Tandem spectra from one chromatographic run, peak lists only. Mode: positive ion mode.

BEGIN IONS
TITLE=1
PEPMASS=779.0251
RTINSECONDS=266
509.9590 31
511.0183 69
526.9949 109
527.9761 131
529.0023 999
529.9922 222
530.9399 128
536.0525 98
537.0586 106
538.0521 54
553.1061 135
554.0841 737
555.0607 428
556.0352 139
610.7867 38
760.1544 35
END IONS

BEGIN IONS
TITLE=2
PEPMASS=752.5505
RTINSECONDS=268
233.0666 42
484.0430 37
502.8683 41
509.9213 110
510.9488 98
527.0023 171
527.9591 927
528.9785 999
529.9263 175
580.8677 39
609.4612 41
610.8362 39
733.0420 33
733.6496 39
734.0468 76
736.0776 34
END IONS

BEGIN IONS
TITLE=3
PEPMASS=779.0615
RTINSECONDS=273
472.8670 121
506.9284 90
509.0300 84
509.9997 99
525.8035 81
527.0306 86
527.9596 215
528.3208 131
528.9382 999
529.9388 238
536.0329 137
537.1251 158
553.0792 154
554.0782 274
555.0114 331
705.1780 102
716.0223 90
760.1480 82
END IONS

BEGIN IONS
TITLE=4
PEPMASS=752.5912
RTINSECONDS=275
341.6784 148
384.9597 181
395.6779 188
429.0717 187
483.8991 222
496.9669 270
502.8351 165
509.7489 350
509.9179 172
514.0025 214
528.9507 272
531.8798 434
532.9183 999
533.1423 169
534.0836 273
645.9592 250
689.0087 228
693.1174 191
END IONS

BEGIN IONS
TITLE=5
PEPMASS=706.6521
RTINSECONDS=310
227.1497 273
267.8368 410
330.2093 251
355.8344 329
388.8030 333
397.1781 237
397.9713 795
399.1797 503
431.9281 287
436.0530 249
560.1757 934
560.3973 999
561.2657 768
634.0846 352
671.9637 248
685.0701 249
687.2114 296
690.1735 330
END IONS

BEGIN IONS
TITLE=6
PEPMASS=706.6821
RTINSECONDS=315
308.8655 661
327.8342 273
369.8674 495
398.0757 530
401.9158 479
452.9278 263
478.4600 434
481.9599 282
630.9630 421
645.0547 383
657.3034 500
664.3041 334
669.2606 744
670.8659 815
671.2456 337
687.0839 999
688.0102 861
689.1984 403
END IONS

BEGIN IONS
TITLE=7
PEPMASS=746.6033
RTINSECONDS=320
249.9134 71
330.9104 78
355.9648 64
356.9688 73
383.9505 61
399.9258 371
401.0009 99
401.9239 999
402.9127 349
501.9726 81
675.1597 269
676.1259 100
702.1762 49
703.2426 61
727.1833 60
727.9601 51
728.1996 74
729.1702 104
END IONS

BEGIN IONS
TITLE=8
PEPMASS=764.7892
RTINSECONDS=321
386.9799 35
399.8942 36
401.8363 67
401.9828 30
402.9055 68
706.1747 46
720.1854 44
721.2869 38
728.2307 51
745.2556 140
745.6589 30
746.2416 999
746.5214 60
747.2339 728
748.2044 145
END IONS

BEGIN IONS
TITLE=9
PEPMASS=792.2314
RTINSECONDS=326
305.9161 41
520.0552 50
523.1628 35
525.0237 35
538.0914 434
539.0944 128
540.0659 999
541.0358 390
542.0162 36
558.0282 69
774.2847 70
775.3097 34
END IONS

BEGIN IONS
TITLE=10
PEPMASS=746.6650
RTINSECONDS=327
380.8970 307
414.0372 403
511.0382 999
522.2095 269
536.0891 289
561.1667 267
562.9905 365
579.8967 351
597.0107 292
656.7823 274
658.1161 313
701.9934 348
726.9870 348
727.2392 507
728.2545 872
729.0670 585
729.9554 388
730.2916 478
END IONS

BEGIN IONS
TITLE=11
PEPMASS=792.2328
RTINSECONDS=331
384.8896 555
421.1713 346
522.0822 275
526.0237 434
538.0815 722
539.1400 617
540.0803 999
540.9528 269
544.0910 384
556.0862 393
556.9683 319
559.1667 382
582.0999 325
727.9598 338
731.3055 305
739.1480 331
757.2565 280
773.1206 553
END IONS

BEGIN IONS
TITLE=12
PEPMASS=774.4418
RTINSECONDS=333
367.3967 79
383.3661 171
420.9281 90
424.9554 126
521.2099 72
522.0832 264
523.0815 137
524.0648 134
537.9330 112
539.0643 276
540.0743 999
540.9968 279
541.2385 188
542.0674 150
559.1627 71
625.0829 120
737.1691 103
738.1520 74
END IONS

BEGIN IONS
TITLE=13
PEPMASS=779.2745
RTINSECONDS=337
375.0213 147
393.0800 337
411.0466 148
428.9612 206
513.0563 143
525.0728 165
543.0244 161
544.1106 999
545.0533 118
546.1428 176
585.9281 130
615.0980 118
616.1519 142
631.1472 122
723.2545 124
760.1797 203
761.3066 925
762.3018 537
END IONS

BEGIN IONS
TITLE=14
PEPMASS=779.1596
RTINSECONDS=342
432.8833 217
458.8903 133
525.1125 298
534.0512 150
541.8687 288
542.1671 252
543.0588 999
544.0862 437
545.0934 187
631.2285 201
744.2806 215
759.0248 170
759.2668 239
760.1617 366
761.2078 224
761.4821 140
761.9105 245
762.2364 233
END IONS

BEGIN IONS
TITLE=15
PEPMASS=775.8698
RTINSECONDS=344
307.8995 186
384.8447 70
411.9037 101
522.2375 138
524.0812 101
525.1747 103
539.1316 96
540.0916 656
541.0756 425
542.0780 999
543.0811 178
707.1163 98
730.2628 99
739.2441 101
755.9407 123
756.2302 91
757.1668 89
759.2560 89
END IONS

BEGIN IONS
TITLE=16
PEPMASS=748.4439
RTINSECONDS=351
349.0358 91
385.7737 97
513.9389 106
519.0342 90
540.1171 93
602.2576 999
603.3293 253
657.2409 330
668.1783 118
685.0195 166
687.1050 173
688.3472 365
697.2548 101
700.8721 216
729.2538 171
730.1663 321
731.3277 135
748.4479 538
END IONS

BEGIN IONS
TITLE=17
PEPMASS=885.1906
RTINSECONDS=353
399.9150 69
415.9685 63
522.1230 178
523.1166 68
524.0864 90
538.0823 56
540.1770 137
632.2566 114
633.1731 192
634.2587 202
648.0705 52
649.2255 288
649.6536 45
650.1774 551
651.1860 999
652.1899 365
866.2693 90
867.1003 48
END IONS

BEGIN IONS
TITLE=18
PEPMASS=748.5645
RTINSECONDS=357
359.1471 342
375.9233 409
384.1053 315
385.0573 305
387.0235 371
398.8098 481
400.8032 312
402.8573 325
425.8968 263
602.2798 269
660.4662 298
702.1156 295
703.2817 283
712.2299 395
729.1824 999
730.0393 502
730.2283 397
732.1595 336
END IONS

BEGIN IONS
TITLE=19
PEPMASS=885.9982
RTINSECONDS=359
415.8910 183
522.0732 166
538.0411 631
539.0502 262
540.1118 546
542.0604 204
632.1255 299
633.1146 343
634.1957 805
636.1581 173
650.1579 999
650.9137 251
651.1525 705
652.1365 614
653.1616 395
866.3287 421
867.3280 231
868.2694 277
END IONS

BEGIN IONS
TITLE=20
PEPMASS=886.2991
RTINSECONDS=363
411.9616 250
538.0292 198
539.0879 195
630.1423 232
632.0596 299
633.2317 978
634.1571 435
635.2366 256
648.0163 168
649.4067 365
650.1288 913
651.2050 999
652.1581 460
653.2512 269
866.3378 161
867.3594 289
868.2498 345
869.2098 286
END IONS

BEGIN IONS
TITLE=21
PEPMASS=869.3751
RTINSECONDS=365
389.0201 94
506.0016 114
524.0663 121
617.1875 105
618.1484 138
631.1556 166
632.0974 357
633.1565 483
634.1472 999
635.2274 566
636.1783 229
839.1806 108
848.0839 93
849.2116 105
850.3618 138
851.1846 148
852.1539 112
852.3467 93
END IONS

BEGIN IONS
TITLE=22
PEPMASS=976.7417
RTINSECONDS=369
381.9694 43
612.2214 53
614.1940 307
615.2112 107
630.2443 101
631.2767 55
632.2021 999
633.1870 336
940.1195 135
940.3985 182
941.2690 81
957.3352 36
957.7555 45
958.3885 205
959.3278 62
END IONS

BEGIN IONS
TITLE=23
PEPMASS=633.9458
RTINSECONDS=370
216.8499 94
308.8612 116
334.9019 104
355.8690 115
381.8977 350
382.8873 121
400.0088 233
401.9630 121
554.1431 208
571.1732 115
573.0745 113
585.8820 105
586.1395 123
591.1639 219
614.0931 166
615.2403 274
616.1583 999
617.1486 388
END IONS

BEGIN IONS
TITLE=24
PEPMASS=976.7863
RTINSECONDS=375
399.8346 248
401.1120 245
613.0032 591
614.1870 494
629.0017 315
630.1329 474
632.1926 999
633.1634 519
656.2069 333
723.2344 239
725.0443 320
742.3364 629
743.2919 350
916.2792 244
957.2633 269
957.9741 409
959.0941 314
959.3560 232
END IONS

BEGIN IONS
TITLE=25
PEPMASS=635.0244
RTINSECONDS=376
246.8239 139
332.8622 137
338.8387 136
381.9305 181
382.1749 161
382.9125 152
399.9832 525
400.9376 680
401.9136 270
411.8789 162
589.1298 126
590.1962 208
591.1002 143
615.1803 258
616.0142 221
616.2238 362
617.1505 999
618.1899 588
END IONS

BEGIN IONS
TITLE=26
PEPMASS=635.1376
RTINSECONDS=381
353.8666 231
355.9296 234
380.9108 458
382.9218 458
398.8507 280
399.9119 416
400.8967 327
401.9549 266
488.7730 289
563.1343 232
572.0875 376
587.1586 361
590.0690 291
591.1586 526
615.2227 478
616.0961 860
617.1773 999
618.0800 718
END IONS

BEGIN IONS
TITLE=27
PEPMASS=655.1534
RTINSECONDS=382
244.8655 274
365.8907 268
373.7831 360
399.8857 249
401.8468 333
439.9919 278
482.4908 399
539.8967 364
581.1112 239
607.2954 300
608.0990 999
609.2841 287
610.1561 541
610.3585 286
635.2241 776
636.2144 763
636.9490 243
638.0027 290
END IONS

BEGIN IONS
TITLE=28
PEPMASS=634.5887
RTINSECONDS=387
297.3347 265
304.9724 385
349.9594 233
356.0003 252
364.9459 572
380.9276 259
383.8713 556
395.0217 245
399.8888 540
401.9712 703
511.1778 270
572.1516 304
573.2252 304
600.2275 242
604.9459 304
615.2237 383
616.1721 499
617.1945 999
END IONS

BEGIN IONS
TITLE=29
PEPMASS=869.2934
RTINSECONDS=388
491.0346 118
492.1382 279
493.0858 273
493.8885 128
507.9330 105
521.9890 103
522.1359 107
616.1420 110
632.0514 160
633.1740 524
634.2057 749
635.1939 999
636.1885 144
824.1472 100
836.1689 123
850.2952 297
851.2070 159
852.2143 207
END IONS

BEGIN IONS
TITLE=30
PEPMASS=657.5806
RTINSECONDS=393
225.0203 65
265.0616 142
309.0576 99
311.0296 247
313.1059 64
329.0178 585
330.0583 107
341.0009 85
575.1777 107
593.3325 94
603.2491 83
611.3041 95
612.3192 91
613.2518 63
621.3438 295
622.3003 130
639.3121 999
640.3000 312
END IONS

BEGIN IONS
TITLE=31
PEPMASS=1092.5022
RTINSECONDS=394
337.9736 116
381.8928 124
383.9001 105
625.1560 243
643.1607 63
666.2263 90
710.2141 63
728.2149 153
729.3119 55
744.1932 129
745.3186 240
746.1900 999
746.6122 123
747.2146 188
770.2176 72
1056.4166 93
1072.5051 56
1074.5143 101
END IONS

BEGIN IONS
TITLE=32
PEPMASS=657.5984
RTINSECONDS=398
241.1067 477
311.0090 999
329.7740 385
364.0793 352
399.9290 398
400.8114 387
404.8858 420
421.8372 409
474.0843 490
591.1158 351
593.1639 470
603.3982 400
610.2706 354
611.3672 470
638.6180 437
639.3207 825
639.6834 359
640.0261 434
END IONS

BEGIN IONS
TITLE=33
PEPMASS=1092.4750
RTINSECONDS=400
710.0370 327
726.1507 293
728.2538 310
729.1321 790
743.1898 299
744.1214 416
745.0703 870
745.2480 619
745.9567 606
746.2506 762
747.2911 999
771.2247 310
1056.4004 373
1057.2117 283
1072.4243 540
1073.2825 751
1073.8896 265
1074.5590 515
END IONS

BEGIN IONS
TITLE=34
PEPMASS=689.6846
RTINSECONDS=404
207.0413 73
208.0367 71
263.0372 234
264.0310 55
281.1039 149
283.0127 99
309.0229 573
309.8855 71
326.9955 999
328.0245 225
345.0165 127
346.0560 62
635.2845 79
636.1948 65
653.1422 231
654.1488 188
671.1740 223
671.4405 72
END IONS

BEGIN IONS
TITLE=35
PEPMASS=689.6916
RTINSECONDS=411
194.9649 117
244.9384 169
248.9139 137
262.9837 123
281.0723 320
283.0006 379
285.0276 189
291.0544 153
309.0265 708
310.0500 158
326.9533 999
327.9529 238
328.1478 185
344.9986 297
643.3691 138
653.2052 287
654.2275 186
671.1566 275
END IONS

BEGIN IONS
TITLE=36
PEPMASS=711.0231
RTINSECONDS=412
286.7998 177
327.8956 158
329.9351 443
346.9439 217
347.9195 977
348.9490 936
362.9936 174
364.1121 182
366.9915 329
370.0533 178
398.9256 180
584.0563 189
690.9171 237
691.3964 248
692.2229 999
692.9248 154
693.2196 475
694.1567 672
END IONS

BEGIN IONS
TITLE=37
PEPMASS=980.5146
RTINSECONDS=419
381.9729 33
399.9695 121
401.9590 80
616.1965 31
632.3049 104
633.3169 68
634.2095 999
635.1811 406
746.0916 41
747.2018 38
END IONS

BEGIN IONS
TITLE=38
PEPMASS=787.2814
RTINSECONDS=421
399.0052 197
399.8932 269
439.9420 342
440.9784 158
581.9694 161
583.0233 370
583.1815 186
583.9812 271
703.2408 232
728.2448 357
745.1690 258
746.1553 999
747.1956 399
765.6589 204
766.4423 308
768.4028 180
769.2523 383
770.1909 287
END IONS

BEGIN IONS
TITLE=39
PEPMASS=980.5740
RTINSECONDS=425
399.8668 127
400.9062 60
401.9300 96
402.9075 73
590.1414 81
603.1083 177
632.0892 105
633.1349 177
634.1536 999
634.5707 68
635.2153 363
636.2195 80
745.2386 75
746.2100 180
747.0615 69
961.2802 66
961.5264 55
962.1484 56
END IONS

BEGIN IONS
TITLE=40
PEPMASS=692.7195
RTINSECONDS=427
191.0535 142
311.0543 155
327.0155 113
329.0500 522
335.9207 173
500.1100 211
509.1360 153
552.2095 240
566.2563 309
567.3353 189
580.3331 112
647.2756 607
648.3210 308
665.3218 999
666.2970 343
674.6879 138
675.2100 541
676.2618 220
END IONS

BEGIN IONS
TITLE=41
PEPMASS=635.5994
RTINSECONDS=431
217.0409 727
230.8912 148
307.9903 134
309.9067 108
383.8880 169
400.9041 136
401.8647 374
402.0656 210
402.9443 210
572.2710 233
573.1488 135
593.1692 371
615.3084 120
616.0743 372
617.1172 773
617.3188 233
618.1880 999
619.1818 193
END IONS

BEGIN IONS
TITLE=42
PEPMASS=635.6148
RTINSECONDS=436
217.0551 152
296.8349 105
338.7720 235
340.8977 138
356.9014 180
361.6993 115
370.9592 123
371.2751 196
381.6782 127
399.8757 155
400.8803 180
449.9296 106
554.0842 108
591.1520 328
607.1487 242
616.1151 472
617.1951 999
618.2354 502
END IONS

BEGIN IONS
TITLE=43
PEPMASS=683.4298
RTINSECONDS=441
332.9802 31
350.9621 51
352.0195 32
368.9546 88
370.8980 31
628.2664 114
629.1660 34
646.2775 999
647.2747 472
648.2822 86
664.2698 132
664.4886 31
665.2365 92
666.2748 72
END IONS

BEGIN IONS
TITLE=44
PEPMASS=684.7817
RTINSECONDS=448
330.9277 113
350.0425 361
392.9884 141
417.1154 143
434.7415 138
510.0977 228
583.3657 183
596.1954 137
605.2093 131
621.2739 111
637.1107 124
647.2148 195
665.1030 313
666.0867 168
666.8365 170
667.3030 999
668.1886 303
669.7738 127
END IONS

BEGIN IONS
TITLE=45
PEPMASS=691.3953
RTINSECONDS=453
231.0707 179
328.9907 224
357.0738 238
358.1760 240
382.0530 233
405.8033 199
509.1155 300
510.0852 232
566.1743 304
646.2730 163
647.3734 293
648.1165 274
655.3193 277
657.0531 196
663.1780 301
665.3015 999
669.4282 163
673.1071 418
END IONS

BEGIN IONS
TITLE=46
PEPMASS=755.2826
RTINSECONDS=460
319.9578 122
321.9764 201
337.9584 212
339.9784 135
341.9818 207
365.9521 586
366.9475 135
367.9624 174
381.8868 107
383.9453 999
384.9554 202
385.9292 475
652.2496 177
670.2184 208
696.1978 394
697.2815 132
714.2396 863
715.2341 221
END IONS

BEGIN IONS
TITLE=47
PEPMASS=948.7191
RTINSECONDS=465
385.9687 48
600.9961 210
602.0283 83
617.1965 84
618.2119 999
619.1963 445
END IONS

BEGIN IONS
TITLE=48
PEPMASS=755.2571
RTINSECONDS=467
295.8585 325
320.8655 230
365.9665 379
383.8642 999
385.9973 906
437.0553 376
551.0206 479
587.0591 331
656.2742 274
670.2905 255
696.2461 928
697.3794 265
713.8145 496
714.2296 853
715.3087 332
732.9105 231
736.2443 477
738.1547 397
END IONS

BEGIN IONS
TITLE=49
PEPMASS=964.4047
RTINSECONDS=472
377.1518 348
426.8355 375
616.1252 334
617.2469 583
617.9520 432
618.2443 673
619.2181 408
632.1534 457
634.1973 788
635.1441 509
676.9907 413
694.1158 449
710.4434 536
784.4632 324
803.9279 398
817.2366 356
946.3241 999
947.7427 410
END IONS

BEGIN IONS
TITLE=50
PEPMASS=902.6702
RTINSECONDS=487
307.9907 142
396.8657 164
562.2280 241
579.1831 652
580.0652 264
581.1942 247
597.1517 367
598.1627 298
599.0839 238
668.8997 173
701.3032 141
874.4638 177
883.2831 207
883.4984 182
883.9940 203
884.3386 999
884.5573 260
885.4390 575
END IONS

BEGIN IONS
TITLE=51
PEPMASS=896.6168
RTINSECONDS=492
436.9965 999
437.9525 335
550.0532 279
565.5232 225
584.9999 336
592.1639 464
600.1161 269
615.5688 315
627.0887 393
746.9982 329
748.3223 231
855.1783 220
861.1856 243
863.4954 328
865.3042 224
877.3394 429
878.0435 244
878.3473 368
END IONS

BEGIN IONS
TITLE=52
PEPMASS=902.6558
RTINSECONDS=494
570.9827 569
573.0356 550
575.1051 385
592.2094 423
598.1442 480
600.1296 416
619.1528 999
621.2629 403
687.3137 426
691.9294 360
719.2867 397
864.6166 435
865.0470 582
866.0930 455
869.3402 363
871.2942 369
884.3854 466
885.1912 530
END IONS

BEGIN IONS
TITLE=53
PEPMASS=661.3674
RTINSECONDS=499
187.8342 73
239.0600 78
266.9591 141
276.9534 166
280.1249 98
295.0135 228
312.9287 127
313.1456 72
314.0516 62
328.9946 118
530.1787 70
551.2365 63
608.1790 75
614.0991 73
616.1608 999
616.6782 89
617.1412 151
625.1785 85
END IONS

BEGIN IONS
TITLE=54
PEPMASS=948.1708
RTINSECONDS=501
339.9288 54
383.9178 308
385.9265 242
574.1350 130
604.2456 57
616.1818 301
617.2087 169
618.1465 999
618.8369 57
619.1581 582
620.2072 117
632.0157 74
712.1373 131
713.2598 88
714.1535 511
715.2003 148
928.4545 54
929.1172 54
END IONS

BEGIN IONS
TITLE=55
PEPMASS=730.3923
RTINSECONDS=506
383.9176 163
384.9178 115
385.9396 155
518.0543 177
519.0435 110
533.1129 198
544.0175 142
546.0984 331
547.1489 152
561.9871 193
562.2015 122
563.0769 154
564.1313 117
582.1676 153
583.1257 999
682.3566 166
694.1553 179
710.1814 185
END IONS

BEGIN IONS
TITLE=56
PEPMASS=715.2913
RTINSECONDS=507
339.9206 264
365.9369 329
366.9117 250
368.9946 999
369.9031 519
384.0150 243
384.9195 435
385.3585 296
385.9263 443
386.8943 499
405.4581 228
567.1516 898
568.1574 468
670.3100 273
695.2815 231
696.2472 996
697.1457 263
698.1430 566
END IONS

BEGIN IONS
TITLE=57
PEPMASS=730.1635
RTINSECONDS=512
316.0256 192
408.4282 218
546.0847 285
563.1954 297
564.9633 231
580.1157 200
580.4415 228
581.1068 963
581.9110 222
582.1265 195
583.0647 999
682.3928 302
683.3541 228
684.4652 437
695.2437 201
710.2019 403
711.1528 742
712.1046 345
END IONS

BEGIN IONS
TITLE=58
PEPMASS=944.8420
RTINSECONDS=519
383.9922 475
575.7407 377
583.9960 362
600.3660 383
606.1155 316
616.2341 999
617.2189 524
618.2563 939
695.1781 450
710.0647 392
712.1708 486
819.8974 323
897.1079 407
900.3029 303
913.3527 321
924.7766 332
925.3380 323
926.3829 766
END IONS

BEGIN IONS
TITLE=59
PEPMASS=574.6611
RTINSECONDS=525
320.0883 54
376.0248 59
433.1247 427
434.0872 81
447.0932 80
460.1704 54
529.2376 33
546.2645 999
547.2928 252
548.1874 40
END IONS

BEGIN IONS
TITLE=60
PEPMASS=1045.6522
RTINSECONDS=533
321.9599 34
340.0081 58
365.9313 53
381.9694 46
383.9574 678
384.9485 122
386.0211 50
696.2986 75
697.3291 54
712.2684 36
713.4056 112
714.3007 532
715.2668 999
716.2534 283
825.7795 39
826.1356 75
826.6203 61
1026.4370 34
END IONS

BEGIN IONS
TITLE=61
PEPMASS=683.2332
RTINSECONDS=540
228.8348 61
334.9319 44
352.0424 271
352.9785 999
353.9381 228
355.9277 44
372.7676 55
384.9605 69
386.9553 76
404.1803 70
406.2752 43
407.1364 48
650.3040 45
663.2150 132
664.2280 220
665.3286 78
666.3588 199
666.7283 163
END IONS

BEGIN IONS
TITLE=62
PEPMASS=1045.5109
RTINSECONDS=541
321.9928 47
338.0137 48
340.0055 84
365.9766 65
381.9413 85
383.9261 968
384.9312 179
385.9222 77
671.3855 41
696.2348 115
697.2213 53
712.2370 65
713.3915 150
714.2369 862
715.2456 999
716.2609 310
826.3416 53
826.6089 42
END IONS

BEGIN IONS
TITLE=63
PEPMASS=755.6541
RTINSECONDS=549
339.9813 49
365.8623 51
383.9149 422
384.8642 99
385.8708 74
386.9079 37
652.3255 52
670.2969 39
712.6389 35
713.0594 139
713.2908 95
713.8306 531
714.2091 999
715.1133 356
732.1581 32
732.6682 58
733.7503 35
734.0836 40
END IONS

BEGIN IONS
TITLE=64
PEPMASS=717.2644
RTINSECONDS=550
294.9912 263
318.8680 307
320.8025 399
321.9429 311
337.0704 238
341.9706 213
366.8921 561
368.0137 286
384.9255 315
385.8908 213
386.3587 207
386.8936 999
387.8599 464
572.9325 210
577.5317 269
697.1709 310
698.1993 583
699.2017 246
END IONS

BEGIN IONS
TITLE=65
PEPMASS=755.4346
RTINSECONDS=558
295.8968 37
299.8869 51
339.7724 45
365.8686 71
383.9029 269
385.0004 105
385.8799 55
671.3608 49
710.3651 59
712.7772 67
713.1296 112
713.4875 191
714.1577 999
714.6292 171
715.1110 423
732.6227 60
733.2968 47
736.2795 126
END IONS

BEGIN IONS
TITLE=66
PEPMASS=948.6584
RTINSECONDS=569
382.9351 32
383.9961 61
385.8462 40
601.2166 34
617.1213 42
618.2227 999
619.2108 422
713.2112 132
714.1522 35
END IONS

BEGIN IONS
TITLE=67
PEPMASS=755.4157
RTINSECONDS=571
297.8889 177
352.9907 107
383.9211 842
384.8644 181
425.9441 165
645.2405 110
676.0873 132
697.0585 150
708.3630 137
712.8978 175
713.2946 135
713.5463 164
713.8354 460
714.1503 999
714.2970 222
715.1426 344
736.2341 228
737.4245 186
END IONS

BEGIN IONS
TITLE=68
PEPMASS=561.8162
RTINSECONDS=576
205.1783 223
359.1780 223
378.1179 456
417.0837 248
419.3667 245
431.1908 566
432.1461 202
433.1297 395
435.1246 354
445.2716 223
449.0323 448
450.2718 485
460.3657 617
489.3032 418
525.3315 999
526.3245 668
535.3243 235
543.3035 561
END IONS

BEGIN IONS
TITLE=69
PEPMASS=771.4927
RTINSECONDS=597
286.9594 299
330.9525 233
374.9388 569
419.0064 162
434.9484 183
502.0861 133
506.9112 205
507.1005 228
523.1539 217
524.0846 147
544.0959 147
645.1237 134
685.2348 999
686.3604 203
687.3223 155
700.3293 130
727.0549 140
755.2097 129
END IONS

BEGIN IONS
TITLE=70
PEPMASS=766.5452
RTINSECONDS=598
247.0791 376
290.9637 289
298.8690 138
327.9747 122
514.8727 219
535.3051 151
619.8041 156
636.1914 109
661.2615 152
662.2853 175
684.1152 114
720.2399 250
729.4521 179
747.2668 185
749.2286 999
749.4609 645
750.3851 659
751.4600 304
END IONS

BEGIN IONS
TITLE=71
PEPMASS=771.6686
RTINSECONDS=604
288.0531 550
375.9903 325
388.6780 839
397.0216 352
419.0532 356
478.9482 335
570.7095 671
586.2717 481
631.4341 584
685.3864 999
686.0530 344
686.3292 617
689.0903 369
719.4949 471
728.1927 365
752.4910 383
753.1276 447
754.3177 583
END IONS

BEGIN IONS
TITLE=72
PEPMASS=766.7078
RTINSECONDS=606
300.9591 468
306.9910 459
471.9281 482
474.0219 751
501.1779 505
563.0857 580
597.1778 396
610.2108 600
665.4906 594
676.2728 552
681.8348 521
686.3701 407
707.4025 460
708.1155 627
711.1944 519
748.2419 847
749.1777 999
749.4594 418
END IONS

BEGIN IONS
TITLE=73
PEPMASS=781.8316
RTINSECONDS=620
322.0528 552
323.8974 914
354.9603 484
421.0219 489
451.8967 449
466.0221 531
569.0844 613
622.6157 999
648.3657 571
678.6171 473
729.3344 379
735.0732 872
735.6157 547
736.3304 721
741.1470 516
751.3035 535
758.3655 521
763.4478 711
END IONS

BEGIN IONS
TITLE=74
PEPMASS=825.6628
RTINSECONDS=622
305.2718 772
389.9546 586
480.5854 520
570.2428 936
573.0846 999
577.5845 701
579.3972 816
625.1475 523
657.1467 518
671.2719 747
762.0532 771
778.9917 598
792.7413 958
794.3832 873
796.5223 598
797.0411 579
805.9286 738
809.2405 561
END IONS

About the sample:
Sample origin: Fungi
Mass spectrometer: amaZon X
Preparation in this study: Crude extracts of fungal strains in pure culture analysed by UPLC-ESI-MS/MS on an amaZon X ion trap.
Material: crude extract of pure fungal culture
Setting: root endosphere isolate
Method: UPLC-ESI-MS/MS, amaZon X
Study: Metabolomics-based chemotaxonomy of root endophytic fungi - UPLC-ESI-MS/MS dataset
Repository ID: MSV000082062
